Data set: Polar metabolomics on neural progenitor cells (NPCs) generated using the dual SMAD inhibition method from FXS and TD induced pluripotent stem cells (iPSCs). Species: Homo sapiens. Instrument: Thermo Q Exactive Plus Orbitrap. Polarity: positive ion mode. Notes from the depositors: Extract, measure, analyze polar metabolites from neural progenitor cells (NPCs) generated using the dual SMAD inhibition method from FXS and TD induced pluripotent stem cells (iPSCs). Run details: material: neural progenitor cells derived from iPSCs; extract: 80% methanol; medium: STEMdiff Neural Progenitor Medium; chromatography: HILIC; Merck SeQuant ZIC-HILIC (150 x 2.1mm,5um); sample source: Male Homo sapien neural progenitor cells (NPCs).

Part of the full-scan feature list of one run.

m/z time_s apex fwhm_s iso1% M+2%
97.040 350 1.6e5 53 - -
83.086 350 8.0e4 46 - -
759.267 351 3.9e5 10 36 -
710.273 351 2.7e5 7 - -
172.060 351 2.5e5 10 - -
151.096 351 2.0e5 13 - -
533.123 351 1.7e5 7 - -
171.076 351 1.5e5 6 - -
201.087 351 8.9e4 16 - -
262.085 351 7.8e4 11 - -
146.980 353 6.9e5 7 - -
104.107 353 6.7e5 6 - -
95.061 353 6.0e5 43 - -
101.108 353 5.3e5 6 - -
106.050 353 5.2e5 14 - -
109.076 353 4.7e5 6 - -
240.180 353 3.5e5 4 - -
176.037 353 3.5e5 11 - -
299.043 353 3.0e5 20 - -
113.071 353 2.9e5 132 - -
601.333 353 2.4e5 20 - -
144.102 353 2.2e5 10 - -
175.098 353 2.1e5 43 - -
100.051 353 2.0e5 124 - -
99.092 353 1.9e5 43 - -
169.133 353 1.9e5 18 - -
129.066 353 1.8e5 11 - -
118.065 353 1.7e5 36 - -
155.154 353 1.6e5 7 - -
137.071 353 1.4e5 20 - -
98.097 353 1.3e5 46 - -
141.066 353 1.3e5 41 - -
138.103 353 1.3e5 13 - -
781.247 353 1.2e5 10 - -
123.092 353 1.1e5 34 - -
201.123 353 1.1e5 20 - -
223.154 353 9.9e4 17 - -
315.272 353 9.7e4 43 - -
243.091 353 9.4e4 6 - -
153.066 353 8.4e4 11 - -
